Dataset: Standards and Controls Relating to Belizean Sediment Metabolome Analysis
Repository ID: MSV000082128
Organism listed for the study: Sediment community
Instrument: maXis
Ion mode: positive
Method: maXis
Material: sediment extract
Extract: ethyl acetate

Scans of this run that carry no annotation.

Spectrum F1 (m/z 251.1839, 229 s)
m/z | int [%]
117.0888 | 100
131.0829 | 8
147.0786 | 9
164.0703 | 10
169.0823 | 7
175.1095 | 16
175.1335 | 19
193.1398 | 8
194.1134 | 8
223.0630 | 10
233.0897 | 10
233.1585 | 8
235.1367 | 9
251.1858 | 48

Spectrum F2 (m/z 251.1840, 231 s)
m/z | int [%]
101.0545 | 8
117.0890 | 100
135.1020 | 14
137.0967 | 9
154.0751 | 8
155.0725 | 8
175.1316 | 25
176.1539 | 9
193.1426 | 13
199.0314 | 9
215.1422 | 10
233.1135 | 10
239.0732 | 11
251.1840 | 89

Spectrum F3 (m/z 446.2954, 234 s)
m/z | int [%]
89.0575 | 16
103.0728 | 15
133.0817 | 15
147.0990 | 14
177.1106 | 9
191.1309 | 4
202.0718 | 3
283.1207 | 3
310.1964 | 3
341.2215 | 4
429.2704 | 63
430.2721 | 11
444.2829 | 5
446.2940 | 100

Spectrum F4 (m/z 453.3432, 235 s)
m/z | int [%]
182.1530 | 5
209.1620 | 4
210.1475 | 8
226.1908 | 3
326.2770 | 4
336.2258 | 2
435.3329 | 10
451.2509 | 100
453.3431 | 81

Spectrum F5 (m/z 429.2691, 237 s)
m/z | int [%]
89.0581 | 44
103.0736 | 100
131.0851 | 16
133.0847 | 86
147.0993 | 81
177.0734 | 18
177.1115 | 55
191.1283 | 25
195.0839 | 13
205.0519 | 12
265.1610 | 16
269.1313 | 42
413.2380 | 15
429.2692 | 83

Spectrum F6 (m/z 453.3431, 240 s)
m/z | int [%]
100.1101 | 1
182.1534 | 5
183.1598 | 1
209.1633 | 6
210.1478 | 7
226.1915 | 3
227.1723 | 1
326.2807 | 5
336.2254 | 5
337.2251 | 1
435.3300 | 13
436.3348 | 4
451.2499 | 25
453.3431 | 100

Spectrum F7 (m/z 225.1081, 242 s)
m/z | int [%]
100.1134 | 3
133.0838 | 5
133.1005 | 3
151.0771 | 3
151.0978 | 3
163.0367 | 7
163.0714 | 100
164.0735 | 13
165.0878 | 11
177.0753 | 4
195.0967 | 9
207.1546 | 20
213.1782 | 7
225.1069 | 17

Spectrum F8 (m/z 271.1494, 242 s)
m/z | int [%]
123.0402 | 14
131.0859 | 20
163.0716 | 24
165.0867 | 70
168.0736 | 14
173.1277 | 10
180.0697 | 14
186.0771 | 16
195.0981 | 100
227.1207 | 11
233.1421 | 10
241.1361 | 11
247.0368 | 12
271.1471 | 24

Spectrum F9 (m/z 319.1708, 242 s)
m/z | int [%]
135.0779 | 7
151.0701 | 17
163.0688 | 43
164.0762 | 7
165.0891 | 10
181.0832 | 21
195.1013 | 14
222.0215 | 7
225.1070 | 50
226.1107 | 9
257.1404 | 12
258.1405 | 7
275.0646 | 7
317.1899 | 100

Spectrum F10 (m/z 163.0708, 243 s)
m/z | int [%]
95.0501 | 3
105.0693 | 2
109.0485 | 4
116.0564 | 2
119.0823 | 4
121.0479 | 3
123.0804 | 3
130.0431 | 2
131.0805 | 3
136.0579 | 2
143.0520 | 3
144.0563 | 2
153.0594 | 4
163.0718 | 100

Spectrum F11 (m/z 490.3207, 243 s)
m/z | int [%]
89.0572 | 7
103.0732 | 14
133.0831 | 9
177.1137 | 5
224.0661 | 2
265.1404 | 3
321.1253 | 3
345.0940 | 4
473.2961 | 39
474.2630 | 2
474.3024 | 7
488.2710 | 2
488.3003 | 2
490.3220 | 100

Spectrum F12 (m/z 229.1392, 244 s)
m/z | int [%]
100.1202 | 4
149.0576 | 6
152.0421 | 5
163.0752 | 4
177.0722 | 4
182.1552 | 5
193.1254 | 8
196.0746 | 4
197.0700 | 6
200.1824 | 5
210.0864 | 4
211.1322 | 5
214.1800 | 6
229.1405 | 100

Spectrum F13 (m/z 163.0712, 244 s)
m/z | int [%]
91.0554 | 7
97.9874 | 8
107.0825 | 6
117.0694 | 5
119.0857 | 8
121.0360 | 5
131.0614 | 7
139.0114 | 4
145.0694 | 8
147.0681 | 6
151.0407 | 5
152.0820 | 5
153.0614 | 5
163.0718 | 100

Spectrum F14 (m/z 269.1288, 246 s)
m/z | int [%]
121.0381 | 13
131.0829 | 82
149.0956 | 12
168.0668 | 26
177.0730 | 100
186.0787 | 73
187.0398 | 33
195.0841 | 79
204.0879 | 44
205.0525 | 55
206.0587 | 10
223.0629 | 61
241.0706 | 13
269.1285 | 39

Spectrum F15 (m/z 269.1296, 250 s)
m/z | int [%]
116.0570 | 8
121.0384 | 9
131.0835 | 57
132.0867 | 13
149.0954 | 22
168.0687 | 18
177.0738 | 100
186.0797 | 32
187.0419 | 16
195.0842 | 16
205.0517 | 31
223.0643 | 45
241.0732 | 9
269.1324 | 7

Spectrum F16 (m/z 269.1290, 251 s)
m/z | int [%]
112.0307 | 9
131.0842 | 65
132.0878 | 10
149.0939 | 18
163.0709 | 12
168.0680 | 35
177.0733 | 100
186.0781 | 34
187.0403 | 21
195.0852 | 39
204.0929 | 13
205.0511 | 49
223.0642 | 61
241.0749 | 8

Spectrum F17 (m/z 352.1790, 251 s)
m/z | int [%]
131.0830 | 89
149.0969 | 18
168.0674 | 28
177.0729 | 77
186.0762 | 30
187.0404 | 29
189.0871 | 96
195.0845 | 39
205.0525 | 91
205.0821 | 15
223.0635 | 60
260.1302 | 29
269.1296 | 92
290.9485 | 100

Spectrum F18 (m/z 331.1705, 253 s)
m/z | int [%]
163.0714 | 100
165.0855 | 10
177.0868 | 14
193.0793 | 14
195.0961 | 12
207.0979 | 27
225.1086 | 31
239.1237 | 16
246.1525 | 7
255.1141 | 14
271.1540 | 10
301.1613 | 39
302.1646 | 8
329.1844 | 9

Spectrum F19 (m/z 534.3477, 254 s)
m/z | int [%]
89.0581 | 6
103.0728 | 9
133.0836 | 6
147.1001 | 5
177.1109 | 5
178.1130 | 1
191.1244 | 2
235.1533 | 2
517.3192 | 35
518.3242 | 6
519.3333 | 1
532.3303 | 1
534.3480 | 100

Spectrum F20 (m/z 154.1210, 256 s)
m/z | int [%]
98.0638 | 9
109.0987 | 13
112.1093 | 8
113.9623 | 11
121.0401 | 8
125.0379 | 8
130.0472 | 10
131.0868 | 15
133.0506 | 9
137.0967 | 8
137.1295 | 10
139.0486 | 7
141.0244 | 11
154.1210 | 100

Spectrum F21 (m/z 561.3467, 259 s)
m/z | int [%]
87.0395 | 13
89.0598 | 26
103.0718 | 20
104.0770 | 11
133.0823 | 19
147.1001 | 61
163.0686 | 11
165.0839 | 16
177.0851 | 17
177.1110 | 33
221.1364 | 11
265.1674 | 13
309.1890 | 10
561.3479 | 100

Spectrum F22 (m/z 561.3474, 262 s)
m/z | int [%]
103.0735 | 41
133.0842 | 60
147.0985 | 40
161.0636 | 24
163.0677 | 20
177.1114 | 49
219.1189 | 19
221.1429 | 24
233.0715 | 27
291.1633 | 36
301.1617 | 43
315.1642 | 20
527.2914 | 20
561.3398 | 100

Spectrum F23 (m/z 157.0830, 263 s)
m/z | int [%]
79.0182 | 5
99.0443 | 8
110.1000 | 11
113.0821 | 7
115.9607 | 10
116.0558 | 8
118.8691 | 5
120.0505 | 6
138.0900 | 10
139.0720 | 38
140.0787 | 10
145.0418 | 9
146.0735 | 8
157.0842 | 100

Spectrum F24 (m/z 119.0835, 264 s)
m/z | int [%]
78.9849 | 7
91.0491 | 6
119.0841 | 100

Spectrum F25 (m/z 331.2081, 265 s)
m/z | int [%]
163.0703 | 19
164.0750 | 2
177.0883 | 6
195.1034 | 2
207.0980 | 3
208.0978 | 2
223.0909 | 1
225.1074 | 6
239.1223 | 5
271.1606 | 1
299.1464 | 2
301.1633 | 5
329.1918 | 9
331.2075 | 100

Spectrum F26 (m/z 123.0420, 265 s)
m/z | int [%]
79.0514 | 25
81.0676 | 18
97.9823 | 8
104.0102 | 6
123.0424 | 100

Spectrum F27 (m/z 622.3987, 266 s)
m/z | int [%]
89.0580 | 9
103.0733 | 13
133.0846 | 9
134.0900 | 2
147.1023 | 4
177.1091 | 3
337.1535 | 4
353.1987 | 2
430.1927 | 2
465.1710 | 2
539.9968 | 3
605.3730 | 15
606.3775 | 4
622.4011 | 100

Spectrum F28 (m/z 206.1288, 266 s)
m/z | int [%]
123.0784 | 8
129.0201 | 9
134.0708 | 100
135.0679 | 12
143.0822 | 7
156.0521 | 12
161.0957 | 15
163.1330 | 8
165.0940 | 8
173.0521 | 9
177.0858 | 15
178.0888 | 7
180.1079 | 8
206.1264 | 32

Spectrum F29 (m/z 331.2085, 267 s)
m/z | int [%]
163.0710 | 10
177.0873 | 4
195.1023 | 1
207.0984 | 2
208.0949 | 1
225.1086 | 5
226.1073 | 1
239.1229 | 4
251.1323 | 1
255.1139 | 1
301.1608 | 2
318.0559 | 1
329.1928 | 11
331.2088 | 100

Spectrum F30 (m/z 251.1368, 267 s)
m/z | int [%]
92.9125 | 9
99.0418 | 12
123.0804 | 10
145.0803 | 33
162.0897 | 100
163.0669 | 15
163.0971 | 16
195.1000 | 10
204.0517 | 10
217.1170 | 10
221.0589 | 10
230.0871 | 10
234.1152 | 10
235.1687 | 19

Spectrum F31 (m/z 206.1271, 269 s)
m/z | int [%]
89.0581 | 6
94.0377 | 6
113.9654 | 6
134.0690 | 100
135.0721 | 8
141.0229 | 7
149.0565 | 9
149.0992 | 5
177.0844 | 21
184.0543 | 9
189.0903 | 6
189.1279 | 11
203.0128 | 8
206.1269 | 45

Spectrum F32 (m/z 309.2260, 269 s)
m/z | int [%]
101.0599 | 20
113.0260 | 12
115.0739 | 12
117.0896 | 100
149.0168 | 17
149.1348 | 15
173.0824 | 16
175.1343 | 46
177.0896 | 16
193.1463 | 15
251.1833 | 24
270.1093 | 12
307.2043 | 23
309.2293 | 55

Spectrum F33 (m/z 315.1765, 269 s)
m/z | int [%]
105.0311 | 22
120.0824 | 15
163.0726 | 80
171.1114 | 18
177.0868 | 100
207.1025 | 26
208.1010 | 16
233.1390 | 17
239.1219 | 18
239.1483 | 26
283.1522 | 38
313.1290 | 67
313.2013 | 17
315.1761 | 51

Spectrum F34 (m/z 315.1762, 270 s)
m/z | int [%]
149.0603 | 12
150.0918 | 13
163.0696 | 41
177.0879 | 62
207.0713 | 23
207.0991 | 100
208.0975 | 23
213.0674 | 13
239.1225 | 43
253.1398 | 24
283.1503 | 38
313.1248 | 77
313.1905 | 20
313.2393 | 14

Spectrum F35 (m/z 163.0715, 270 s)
m/z | int [%]
79.0516 | 9
93.0178 | 5
103.0140 | 9
108.0216 | 4
117.0690 | 6
119.0149 | 13
119.0855 | 11
120.0310 | 5
121.0685 | 4
131.0492 | 8
135.0423 | 19
139.0393 | 7
147.0427 | 6
163.0719 | 100

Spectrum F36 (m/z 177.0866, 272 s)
m/z | int [%]
95.0452 | 5
107.0221 | 8
108.0790 | 8
117.0671 | 7
121.0396 | 9
121.0958 | 6
133.0529 | 5
133.0975 | 8
134.0621 | 7
156.0595 | 8
158.0088 | 12
159.0878 | 9
159.1234 | 6
177.0861 | 100

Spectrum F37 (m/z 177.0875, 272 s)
m/z | int [%]
80.9526 | 11
117.0763 | 8
123.0480 | 9
131.0465 | 12
133.0604 | 10
134.0925 | 6
142.1267 | 6
145.0101 | 7
148.9737 | 6
149.1302 | 8
149.9825 | 7
159.1157 | 6
162.0679 | 8
177.0887 | 100

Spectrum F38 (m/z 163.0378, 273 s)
m/z | int [%]
80.0229 | 6
103.0156 | 6
103.0514 | 7
104.0192 | 10
113.9585 | 8
117.0671 | 18
119.0082 | 8
128.0340 | 10
130.0627 | 8
133.0884 | 8
145.0631 | 6
145.1019 | 7
147.0801 | 7
163.0378 | 100

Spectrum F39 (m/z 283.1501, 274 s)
m/z | int [%]
105.0298 | 17
145.0953 | 10
148.0340 | 11
149.0235 | 22
176.0942 | 10
177.0868 | 100
178.0918 | 13
181.0834 | 13
201.1298 | 10
207.0626 | 21
207.0954 | 51
208.1039 | 21
245.0625 | 11
265.2020 | 19

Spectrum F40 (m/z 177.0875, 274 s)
m/z | int [%]
96.0545 | 6
117.0416 | 4
135.0744 | 4
141.0631 | 6
143.0496 | 7
145.0681 | 8
150.0512 | 5
152.0290 | 7
155.0466 | 5
158.0529 | 5
159.0455 | 8
159.0847 | 9
161.1314 | 5
177.0881 | 100

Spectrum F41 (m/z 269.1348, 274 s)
m/z | int [%]
105.0353 | 19
163.0702 | 100
176.0695 | 22
177.0581 | 17
177.0890 | 51
182.0625 | 17
205.0139 | 17
207.0964 | 18
215.1378 | 24
239.1248 | 25
251.1809 | 15
253.1450 | 18
253.1996 | 16
258.1286 | 21

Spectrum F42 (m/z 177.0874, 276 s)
m/z | int [%]
86.0609 | 8
105.0264 | 6
109.0286 | 5
115.0460 | 7
122.1020 | 5
130.0667 | 7
131.0480 | 5
131.0862 | 9
133.0600 | 6
135.0806 | 10
141.0706 | 6
153.0561 | 8
157.0600 | 5
177.0873 | 100

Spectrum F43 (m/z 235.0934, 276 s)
m/z | int [%]
105.0691 | 8
125.0264 | 8
125.0533 | 9
129.0687 | 8
133.0647 | 10
151.0701 | 11
157.0167 | 10
167.1126 | 8
175.1073 | 10
177.0912 | 10
177.1267 | 10
216.0900 | 10
217.1228 | 9
235.0909 | 100

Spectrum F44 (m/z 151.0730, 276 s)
m/z | int [%]
89.0582 | 8
95.0483 | 20
97.9801 | 6
103.0540 | 9
106.0735 | 10
116.0283 | 10
118.0770 | 7
123.0819 | 9
125.1046 | 12
132.0421 | 8
135.1007 | 8
137.0446 | 9
151.0738 | 100

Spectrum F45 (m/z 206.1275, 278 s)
m/z | int [%]
134.0692 | 100
135.0728 | 9
177.0867 | 33
178.0981 | 2
189.1019 | 2
206.1278 | 39

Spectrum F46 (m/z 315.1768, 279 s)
m/z | int [%]
149.0562 | 9
177.0873 | 99
178.0826 | 11
178.1014 | 6
207.0970 | 100
208.0957 | 6
253.1409 | 21
283.1519 | 45
284.1549 | 9
313.1190 | 18
313.1619 | 7
313.1890 | 10
313.2419 | 6
315.1760 | 37

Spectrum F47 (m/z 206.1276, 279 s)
m/z | int [%]
134.0701 | 100
135.0711 | 5
177.0869 | 43
178.0851 | 3
206.1276 | 44

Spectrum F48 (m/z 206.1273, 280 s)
m/z | int [%]
123.0784 | 6
128.0584 | 3
134.0690 | 100
135.0679 | 9
143.0806 | 2
147.0431 | 3
149.0637 | 3
151.0771 | 2
177.0468 | 3
177.0868 | 20
188.0868 | 3
189.0518 | 2
189.0887 | 4
206.1270 | 40

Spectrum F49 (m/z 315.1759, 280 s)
m/z | int [%]
131.0830 | 9
173.0936 | 8
177.0873 | 100
178.0894 | 15
181.0858 | 9
206.1616 | 8
207.0962 | 52
208.1002 | 8
283.1510 | 32
284.1365 | 9
313.1236 | 32
313.1848 | 13
313.2470 | 17
315.1766 | 76

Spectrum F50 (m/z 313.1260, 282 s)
m/z | int [%]
139.0723 | 5
149.0575 | 6
151.0707 | 7
177.0877 | 24
192.0721 | 5
209.0706 | 7
212.1185 | 5
243.0692 | 5
253.1444 | 5
283.1523 | 5
283.1737 | 6
295.1350 | 6
299.1896 | 5
313.1259 | 100

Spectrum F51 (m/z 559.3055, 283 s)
m/z | int [%]
163.0700 | 74
165.0878 | 58
177.0857 | 87
195.0970 | 100
207.0988 | 91
227.1239 | 70
239.1198 | 53
269.1304 | 81
271.1506 | 42
283.1491 | 98
301.1628 | 87
315.1791 | 84
465.2403 | 68
527.2827 | 46

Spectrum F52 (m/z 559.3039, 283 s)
m/z | int [%]
163.0716 | 38
165.0851 | 50
177.0866 | 100
178.0894 | 36
195.0997 | 72
207.1025 | 49
227.1268 | 57
269.1368 | 35
271.1492 | 33
283.1514 | 63
301.1627 | 43
315.1786 | 45
465.2379 | 37
527.2848 | 65

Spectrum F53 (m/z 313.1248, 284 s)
m/z | int [%]
177.0226 | 11
177.0885 | 23
207.0925 | 16
223.1680 | 11
233.1549 | 12
249.1197 | 11
253.1180 | 12
269.0240 | 11
279.1572 | 12
283.1535 | 44
295.1391 | 13
295.2107 | 11
311.1908 | 13
313.1241 | 100

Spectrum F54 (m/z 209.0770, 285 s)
m/z | int [%]
135.0941 | 14
147.0408 | 12
149.0626 | 13
162.0441 | 18
169.0303 | 15
177.0779 | 18
178.0818 | 14
179.0860 | 9
185.0621 | 12
188.0811 | 10
189.0756 | 11
191.1326 | 10
192.1495 | 11
209.0760 | 100

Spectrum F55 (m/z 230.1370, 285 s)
m/z | int [%]
123.0783 | 5
139.0759 | 23
143.0843 | 5
157.0459 | 5
174.1151 | 6
179.0863 | 6
186.0630 | 6
195.1032 | 9
199.0965 | 10
202.1911 | 7
207.0365 | 6
212.1553 | 12
213.1112 | 100
214.1126 | 15

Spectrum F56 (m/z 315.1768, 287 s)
m/z | int [%]
149.0603 | 5
177.0845 | 17
187.0681 | 5
207.0941 | 9
209.1171 | 6
216.0316 | 5
225.0713 | 6
246.1157 | 6
253.1307 | 8
283.1467 | 8
313.1451 | 11
313.1837 | 6
313.2498 | 10
315.1758 | 100

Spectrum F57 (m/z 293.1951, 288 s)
m/z | int [%]
97.0399 | 11
101.0580 | 100
107.0734 | 13
111.0721 | 11
117.0739 | 12
121.0607 | 11
123.0465 | 12
131.0472 | 28
193.1055 | 12
197.0496 | 11
201.1686 | 11
249.1682 | 14
259.2047 | 12
273.1446 | 13

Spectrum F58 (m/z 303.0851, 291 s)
m/z | int [%]
128.9792 | 10
132.9619 | 10
155.0489 | 19
163.0680 | 17
165.0881 | 11
172.0498 | 13
183.0404 | 33
187.0735 | 51
195.1007 | 25
200.0571 | 13
201.0591 | 16
215.0688 | 100
216.1127 | 10
303.0863 | 98

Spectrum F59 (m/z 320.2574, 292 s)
m/z | int [%]
93.0681 | 4
131.0506 | 5
138.1283 | 6
153.1469 | 4
180.1724 | 27
181.1766 | 4
206.0747 | 4
208.8619 | 3
239.1378 | 5
262.0191 | 4
265.1766 | 5
287.1618 | 4
305.1727 | 4
320.2583 | 100

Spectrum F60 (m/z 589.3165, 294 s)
m/z | int [%]
151.0705 | 50
163.0720 | 75
165.0856 | 46
177.0852 | 44
195.0968 | 40
207.0977 | 97
239.1225 | 100
269.1335 | 25
283.1504 | 63
301.1597 | 56
315.1765 | 64
359.1982 | 29
463.2224 | 23
557.2914 | 39

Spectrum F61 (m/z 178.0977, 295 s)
m/z | int [%]
80.0243 | 11
105.0698 | 5
107.0703 | 8
123.0638 | 4
131.0884 | 6
133.0654 | 21
134.0711 | 5
137.1095 | 4
138.0535 | 6
150.9545 | 4
155.0354 | 8
161.0952 | 12
162.1281 | 7
178.0979 | 100

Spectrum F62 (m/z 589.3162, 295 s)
m/z | int [%]
151.0698 | 32
163.0706 | 48
165.0894 | 37
177.0840 | 100
195.0968 | 32
207.0979 | 59
239.1201 | 41
253.1388 | 23
269.1337 | 25
283.1503 | 54
315.1770 | 43
495.2536 | 25
525.2625 | 26
557.2929 | 45

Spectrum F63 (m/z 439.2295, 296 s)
m/z | int [%]
163.0708 | 100
177.0871 | 28
207.0983 | 33
225.1073 | 63
269.1378 | 14
271.1425 | 13
283.1506 | 14
301.1613 | 20
313.1418 | 13
343.1701 | 14
375.1773 | 11
407.2074 | 15
437.2403 | 13
439.2308 | 11

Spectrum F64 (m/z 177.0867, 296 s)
m/z | int [%]
89.0597 | 10
95.0397 | 7
103.0556 | 6
107.0824 | 10
132.0469 | 7
133.0718 | 10
136.0621 | 6
142.0789 | 7
143.0542 | 6
156.0495 | 8
161.0733 | 7
166.0661 | 9
172.9430 | 7
177.0888 | 100

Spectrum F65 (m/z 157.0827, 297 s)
m/z | int [%]
111.0782 | 26
115.9996 | 9
117.0680 | 10
121.0951 | 11
131.0470 | 11
132.0496 | 6
133.0634 | 10
139.0795 | 23
140.0766 | 7
145.0187 | 9
147.0477 | 8
155.1014 | 12
157.0825 | 100

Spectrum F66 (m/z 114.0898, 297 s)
m/z | int [%]
113.0218 | 17
113.0573 | 6
113.9545 | 11
114.0905 | 100
114.1253 | 9

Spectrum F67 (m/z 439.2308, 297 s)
m/z | int [%]
163.0719 | 100
177.0849 | 42
195.0973 | 35
207.0940 | 34
225.1085 | 90
239.1243 | 13
269.1340 | 10
271.1541 | 12
283.1456 | 14
301.1612 | 46
315.1768 | 11
345.1786 | 13
375.1801 | 11
407.2049 | 24

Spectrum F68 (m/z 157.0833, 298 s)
m/z | int [%]
89.9376 | 11
95.0782 | 16
97.9911 | 30
98.0573 | 8
106.9927 | 10
111.0806 | 22
131.0381 | 10
134.0418 | 13
139.0098 | 10
139.0701 | 15
141.0679 | 10
151.0473 | 11
153.1723 | 9
157.0837 | 100

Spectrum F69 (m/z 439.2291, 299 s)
m/z | int [%]
151.0704 | 16
163.0716 | 100
165.0851 | 20
177.0878 | 36
195.0990 | 51
207.0984 | 47
225.1092 | 74
239.1254 | 31
269.1336 | 22
283.1482 | 19
301.1605 | 20
315.1772 | 16
345.1919 | 24
407.2022 | 15

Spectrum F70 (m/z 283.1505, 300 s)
m/z | int [%]
149.0624 | 13
161.0593 | 15
172.0656 | 11
177.0858 | 100
178.0901 | 19
191.0736 | 11
207.0997 | 74
208.0758 | 10
210.1076 | 11
218.9977 | 11
219.0790 | 10
253.1449 | 10
281.1069 | 12
283.1472 | 27

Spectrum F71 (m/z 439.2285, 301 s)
m/z | int [%]
151.0719 | 9
163.0711 | 100
177.0872 | 27
195.0971 | 12
207.0978 | 22
225.1090 | 76
239.1232 | 9
269.1347 | 8
283.1476 | 14
301.1613 | 31
313.1378 | 11
345.1691 | 10
375.1809 | 15
407.2041 | 18

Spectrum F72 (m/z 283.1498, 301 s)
m/z | int [%]
105.0665 | 9
109.0598 | 14
125.1147 | 9
131.0488 | 9
177.0863 | 100
178.0931 | 8
185.1308 | 12
207.0971 | 69
208.0993 | 18
210.1789 | 10
241.0374 | 11
260.1230 | 10
267.1933 | 10
283.1491 | 21

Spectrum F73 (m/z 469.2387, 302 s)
m/z | int [%]
163.0714 | 100
177.0875 | 52
207.0985 | 53
208.0991 | 10
225.1066 | 11
239.1234 | 19
255.1194 | 33
269.1361 | 15
313.1393 | 37
331.1714 | 22
357.1722 | 9
375.1785 | 10
407.2028 | 8
437.2119 | 17

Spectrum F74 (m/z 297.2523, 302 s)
m/z | int [%]
105.0690 | 15
107.0819 | 3
131.0481 | 12
149.0579 | 81
150.0605 | 7
151.0737 | 14
189.0901 | 4
210.1788 | 9
237.1526 | 3
242.0658 | 4
261.1935 | 3
279.1440 | 3
281.1169 | 6
297.2527 | 100

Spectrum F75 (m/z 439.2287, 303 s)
m/z | int [%]
151.0694 | 11
163.0716 | 100
164.0735 | 10
165.0875 | 13
177.0858 | 49
195.0976 | 14
207.0968 | 24
225.1076 | 90
283.1484 | 16
301.1634 | 25
345.1820 | 17
375.1798 | 27
407.2071 | 14
439.2261 | 10

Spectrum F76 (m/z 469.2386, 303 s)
m/z | int [%]
163.0716 | 100
177.0860 | 41
207.0984 | 49
225.1053 | 11
239.1206 | 13
255.1143 | 18
269.1344 | 28
283.1374 | 12
313.1400 | 37
357.1628 | 14
389.1916 | 17
405.1868 | 12
407.2076 | 12
437.2124 | 19

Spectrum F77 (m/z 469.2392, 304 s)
m/z | int [%]
151.0741 | 15
163.0724 | 100
164.0733 | 14
177.0879 | 53
207.0951 | 57
239.1181 | 17
255.1208 | 34
269.1342 | 44
283.1476 | 15
301.1644 | 13
313.1322 | 18
331.1694 | 14
357.1673 | 18
437.2129 | 23

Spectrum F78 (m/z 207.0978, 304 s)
m/z | int [%]
96.0423 | 14
131.0815 | 11
145.0944 | 11
147.1022 | 12
149.1296 | 16
158.1090 | 11
161.0959 | 12
166.0810 | 11
174.0611 | 11
176.1033 | 10
177.0883 | 100
189.0885 | 18
190.0945 | 22
191.0904 | 11

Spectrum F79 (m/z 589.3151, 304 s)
m/z | int [%]
151.0692 | 29
163.0729 | 64
165.0893 | 56
177.0865 | 92
195.0953 | 93
207.0969 | 100
208.1029 | 28
223.1272 | 27
239.1221 | 57
241.1377 | 33
269.1326 | 32
283.1505 | 93
463.2253 | 24
557.2913 | 49

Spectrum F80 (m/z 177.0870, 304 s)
m/z | int [%]
96.0539 | 4
97.9928 | 2
119.0124 | 3
121.0630 | 3
133.0500 | 3
134.0473 | 3
148.0318 | 2
149.0527 | 3
149.0990 | 2
157.0700 | 4
161.0830 | 4
161.1218 | 4
177.0872 | 100

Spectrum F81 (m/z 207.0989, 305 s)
m/z | int [%]
120.0880 | 13
138.0388 | 9
149.0243 | 10
161.1322 | 14
163.0550 | 9
164.9903 | 12
171.0982 | 8
177.0882 | 89
178.0924 | 14
179.0833 | 16
189.0542 | 8
189.0919 | 37
195.0639 | 11
207.1009 | 100

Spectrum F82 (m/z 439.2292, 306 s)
m/z | int [%]
163.0712 | 97
165.0847 | 19
177.0880 | 100
195.0962 | 46
207.0973 | 96
225.1074 | 30
253.1414 | 27
269.1351 | 45
271.1439 | 15
283.1496 | 51
301.1612 | 30
313.1604 | 23
345.1864 | 73
375.2040 | 24

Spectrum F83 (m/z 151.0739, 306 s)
m/z | int [%]
79.0524 | 34
80.0556 | 2
92.0536 | 1
105.0335 | 1
106.0716 | 3
107.0836 | 13
109.0297 | 1
123.0436 | 1
133.0647 | 6
139.0450 | 1
151.0738 | 100

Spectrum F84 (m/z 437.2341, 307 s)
m/z | int [%]
133.0655 | 23
163.0715 | 100
165.0894 | 36
177.0860 | 71
195.0957 | 45
207.0982 | 86
225.1063 | 24
269.1360 | 21
271.1445 | 21
283.1503 | 77
313.1582 | 27
345.1902 | 83
375.1901 | 32
435.2301 | 21

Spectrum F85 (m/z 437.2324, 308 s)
m/z | int [%]
133.0651 | 28
163.0709 | 100
177.0862 | 58
195.0968 | 25
207.0959 | 74
208.0981 | 24
225.1091 | 77
269.1320 | 25
271.1568 | 23
283.1317 | 20
301.1651 | 27
313.1638 | 24
345.1848 | 40
375.2051 | 28

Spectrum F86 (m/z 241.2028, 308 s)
m/z | int [%]
112.0887 | 8
123.0414 | 8
123.1180 | 7
147.0832 | 10
151.0683 | 10
157.0207 | 8
179.0993 | 7
193.1094 | 7
205.0482 | 8
206.1550 | 10
223.1411 | 7
224.1651 | 20
228.1002 | 9
241.2041 | 100

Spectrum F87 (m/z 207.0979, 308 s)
m/z | int [%]
93.0681 | 3
133.0643 | 6
133.0894 | 5
147.1156 | 4
150.0769 | 4
151.1125 | 4
161.0967 | 6
165.9925 | 4
177.0870 | 100
178.0904 | 13
179.0055 | 3
182.0634 | 5
184.9989 | 5
207.0972 | 23

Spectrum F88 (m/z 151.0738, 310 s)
m/z | int [%]
79.0524 | 36
80.0554 | 2
107.0835 | 12
108.0891 | 1
123.0481 | 1
124.0468 | 1
133.0649 | 6
139.0466 | 1
151.0737 | 100

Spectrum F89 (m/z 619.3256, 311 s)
m/z | int [%]
163.0713 | 79
177.0860 | 59
195.0963 | 42
207.0980 | 100
208.1027 | 20
225.1070 | 42
239.1242 | 23
269.1336 | 28
283.1519 | 58
301.1641 | 31
315.1763 | 68
413.2081 | 14
557.2928 | 16
587.2902 | 19

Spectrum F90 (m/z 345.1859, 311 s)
m/z | int [%]
133.0659 | 23
139.0374 | 20
151.0723 | 41
154.0796 | 18
163.0730 | 61
165.0883 | 19
177.0856 | 91
207.0972 | 100
239.1208 | 29
269.1317 | 31
284.2191 | 21
343.1541 | 19
343.1925 | 23
343.2121 | 30

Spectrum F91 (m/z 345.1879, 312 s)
m/z | int [%]
133.0597 | 25
151.0723 | 38
163.0734 | 71
164.0744 | 21
165.0538 | 20
177.0859 | 83
195.0999 | 35
207.0963 | 100
208.1012 | 23
225.0423 | 19
239.1256 | 29
243.0497 | 34
283.1489 | 51
343.2073 | 24
